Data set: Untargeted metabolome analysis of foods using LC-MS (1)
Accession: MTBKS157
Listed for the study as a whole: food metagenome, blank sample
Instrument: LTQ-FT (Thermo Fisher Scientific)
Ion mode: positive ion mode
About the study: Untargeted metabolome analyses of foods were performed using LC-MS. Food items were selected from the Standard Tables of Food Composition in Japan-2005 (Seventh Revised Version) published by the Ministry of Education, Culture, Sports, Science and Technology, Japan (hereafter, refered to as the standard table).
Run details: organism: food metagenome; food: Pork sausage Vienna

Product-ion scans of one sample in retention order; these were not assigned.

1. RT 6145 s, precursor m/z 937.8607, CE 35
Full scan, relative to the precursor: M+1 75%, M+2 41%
20-100%: [417.041	418.278	431.274	625.673	685.598]
5-20%: [432.280	435.240	435.980	448.952	475.354	626.529	668.271	669.581	679.023	679.932	776.897	853.391	876.245]
0-5%: [292.803	305.204	373.251	386.255	433.208	458.381	524.531	544.147	567.389	611.553	638.605	686.779	831.800	863.516	903.918	922.521]

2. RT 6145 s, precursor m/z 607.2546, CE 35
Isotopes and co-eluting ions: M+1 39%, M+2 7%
20-100%: [547.383	548.360	579.369	580.462]
5-20%: [519.363	589.372]
0-5%: [487.374	501.346	520.438	529.433	561.455	575.441]

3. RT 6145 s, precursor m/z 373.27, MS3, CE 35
20-100%: [118.755	120.884	137.094	161.008]

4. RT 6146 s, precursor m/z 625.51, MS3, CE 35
20-100%: [373.351	389.208	391.333]

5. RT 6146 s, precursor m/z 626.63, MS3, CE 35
20-100%: [373.598	374.499]
5-20%: [221.244]

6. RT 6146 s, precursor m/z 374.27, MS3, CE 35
20-100%: [122.209]

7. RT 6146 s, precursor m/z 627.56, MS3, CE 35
20-100%: [374.389	375.216	392.426]

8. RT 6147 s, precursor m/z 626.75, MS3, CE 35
20-100%: [374.374	507.095]

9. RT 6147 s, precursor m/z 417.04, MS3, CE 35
20-100%: [163.099	164.947	203.004	204.832	232.856]
5-20%: [193.207	205.961	238.807	251.006	349.116]

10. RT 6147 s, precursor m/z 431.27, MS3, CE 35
20-100%: [134.985	178.964]
5-20%: [180.869	183.855	194.933	246.713	253.060]
0-5%: [132.948	155.062	162.880	193.083	219.894	248.671	359.705]

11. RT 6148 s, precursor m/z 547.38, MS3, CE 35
20-100%: [447.388	474.274	475.301	476.317	491.378	519.367]
5-20%: [448.508	463.359	490.220	502.358	503.419	518.281]
0-5%: [459.416	487.329	492.420	501.324	520.413]

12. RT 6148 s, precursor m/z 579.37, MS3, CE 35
20-100%: [519.359	520.371]
0-5%: [459.391	501.293	533.438	547.477	561.466]

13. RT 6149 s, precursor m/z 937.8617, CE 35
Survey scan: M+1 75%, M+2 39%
20-100%: [417.121	418.215	431.125	685.629]
5-20%: [432.272	435.189	449.385	625.518	626.547	669.436	686.712	920.955]
0-5%: [330.945	371.274	433.085	436.468	446.914	458.166	472.408	479.078	608.772	642.513	653.710	670.225	679.841	680.788	698.136	919.940]

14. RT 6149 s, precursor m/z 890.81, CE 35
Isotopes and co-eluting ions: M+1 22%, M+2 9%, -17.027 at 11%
20-100%: [373.348	374.144	375.395	627.353	637.577	872.333]
5-20%: [369.997	371.447	372.409	389.475	391.761	393.382	416.118	546.267	594.486	609.627	626.361	667.962	679.184	732.065	819.676	823.883	837.885	864.155	872.934]
0-5%: [397.403	414.472	625.405	668.704	680.744	723.477	791.613	827.657]

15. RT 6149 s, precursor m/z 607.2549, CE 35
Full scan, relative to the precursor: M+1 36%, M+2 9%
20-100%: [547.321	548.419	579.377	580.390]
5-20%: [519.363	589.325]
0-5%: [487.304	520.463	529.315	561.442	575.450]

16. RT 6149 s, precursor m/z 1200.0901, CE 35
20-100%: [937.892]

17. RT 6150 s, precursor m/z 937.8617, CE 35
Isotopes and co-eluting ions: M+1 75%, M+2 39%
20-100%: [417.220	418.228	419.336	431.122	432.180	686.632]
5-20%: [373.267	432.996	435.320	448.924	450.020	458.439	487.109	589.907	605.188	626.370	627.529	643.380	644.496	670.409	685.455	687.583	693.808	728.857	743.840	759.113	857.889	890.718	903.640]
0-5%: [318.309	472.233	507.274	623.808	625.527	695.591	810.957]

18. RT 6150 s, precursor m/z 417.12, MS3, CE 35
20-100%: [164.871	193.273	204.816	233.146	318.918]
5-20%: [137.355	181.067	202.748	231.073	235.164	273.351	315.266	386.801]

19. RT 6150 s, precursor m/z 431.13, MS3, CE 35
20-100%: [178.984]
5-20%: [194.967	247.084]
0-5%: [180.927	193.095]

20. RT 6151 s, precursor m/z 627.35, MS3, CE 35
20-100%: [372.799	374.444	375.576	393.581	407.551	416.030]

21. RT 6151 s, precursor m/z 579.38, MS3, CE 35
20-100%: [519.369	520.338]
0-5%: [533.293	547.454	551.464	561.388]

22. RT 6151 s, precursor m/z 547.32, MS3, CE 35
20-100%: [447.310	474.310	475.345	491.388	519.366]
5-20%: [448.389	463.411	476.427	488.203	490.354	503.310	518.354	520.510]
0-5%: [419.205	489.332	492.517	501.372	502.335	504.367	529.268	532.362]

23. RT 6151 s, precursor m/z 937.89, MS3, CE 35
20-100%: [417.218	435.112	735.660]
5-20%: [415.076	446.180]

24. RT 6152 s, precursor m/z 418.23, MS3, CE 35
20-100%: [164.931	165.858	204.847	206.078	232.843	234.138	249.890	360.423]
5-20%: [163.985	207.184	366.045	374.131]

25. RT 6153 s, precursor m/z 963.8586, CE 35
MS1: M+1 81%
20-100%: [625.562]
5-20%: [373.313	642.366	643.100	889.892]
0-5%: [429.309	665.766]

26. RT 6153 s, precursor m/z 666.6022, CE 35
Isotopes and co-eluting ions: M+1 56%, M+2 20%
20-100%: [327.308	647.932	648.723]
5-20%: [281.126	307.080	320.276	341.251	355.688	367.332	382.369	385.318	413.384	464.405	513.201	524.053	530.515	537.851	554.503	563.680	574.375	582.468	592.379	594.554	596.267	604.723	606.588	617.311	630.708	634.581	649.651]
0-5%: [387.212	504.452	528.615	557.785	579.288	631.346]

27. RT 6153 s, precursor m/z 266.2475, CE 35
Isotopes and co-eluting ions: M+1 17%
20-100%: [85.997	180.990]
5-20%: [82.959	95.068	97.028	107.020	110.889	112.001	121.078]
0-5%: [78.942	92.916	134.979	138.964	163.105	167.967	196.180	238.183]

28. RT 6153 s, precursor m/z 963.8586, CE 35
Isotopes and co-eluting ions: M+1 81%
20-100%: [625.544	626.590	643.057]
5-20%: [373.213	644.059	889.984	890.997]
0-5%: [429.354	642.124	666.059	666.890]

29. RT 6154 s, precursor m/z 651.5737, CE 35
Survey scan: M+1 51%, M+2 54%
20-100%: [369.369	577.636	595.014]
5-20%: [351.314	595.648	633.107	633.708]
0-5%: [309.251	311.218	563.261	597.517	615.586]

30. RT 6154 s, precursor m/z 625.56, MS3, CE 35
20-100%: [373.319]
5-20%: [371.081	389.421	390.992	414.057]
0-5%: [355.231	356.986]

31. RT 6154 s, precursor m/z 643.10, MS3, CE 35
20-100%: [324.015	385.283]

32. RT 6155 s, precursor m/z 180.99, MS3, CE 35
20-100%: [82.946	163.229]

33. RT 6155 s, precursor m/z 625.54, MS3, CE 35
20-100%: [373.267	390.911]
5-20%: [371.412	389.049	414.404]
0-5%: [320.732]

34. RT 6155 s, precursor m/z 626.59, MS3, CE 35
20-100%: [373.210	374.297	391.044]
5-20%: [392.068	415.032]
0-5%: [371.106]

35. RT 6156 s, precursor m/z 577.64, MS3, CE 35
20-100%: [325.346	365.473	561.500]
5-20%: [195.453	225.048	240.985	247.102	289.252	295.559	297.183	323.240	423.489	465.676	483.049	549.896]
0-5%: [173.252	249.409	253.391	342.987]

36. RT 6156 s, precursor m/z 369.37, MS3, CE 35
20-100%: [241.064	309.291	323.703	344.835	351.454]
5-20%: [111.008	116.938	144.701	151.055	213.085	257.301	293.532	341.301]
0-5%: [291.203]

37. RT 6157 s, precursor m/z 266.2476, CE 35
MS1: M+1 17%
20-100%: [85.894]
5-20%: [82.975	94.938	96.868	107.027	110.954	111.926	121.025	181.099]
0-5%: [78.903	80.966	91.055	92.943	138.959	140.172	154.187	163.205]

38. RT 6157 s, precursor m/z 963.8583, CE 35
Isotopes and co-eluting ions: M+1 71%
20-100%: [625.582]
5-20%: [373.316	643.035	889.790]
0-5%: [447.255	665.839	945.618	946.640]

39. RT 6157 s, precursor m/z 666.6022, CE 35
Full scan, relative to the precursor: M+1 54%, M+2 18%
20-100%: [286.265	327.282	328.212	531.191	582.560	617.484	648.189	648.823	649.533]
5-20%: [278.711	284.329	340.093	497.509	536.223	554.436	563.544	580.779	629.529]
0-5%: [474.190	613.568	635.678]

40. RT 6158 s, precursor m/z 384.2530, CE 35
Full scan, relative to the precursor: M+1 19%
20-100%: [313.246	315.281]
5-20%: [174.916	262.306]
0-5%: [135.012	161.050	185.009	225.152	287.107	295.130	339.391	354.439]
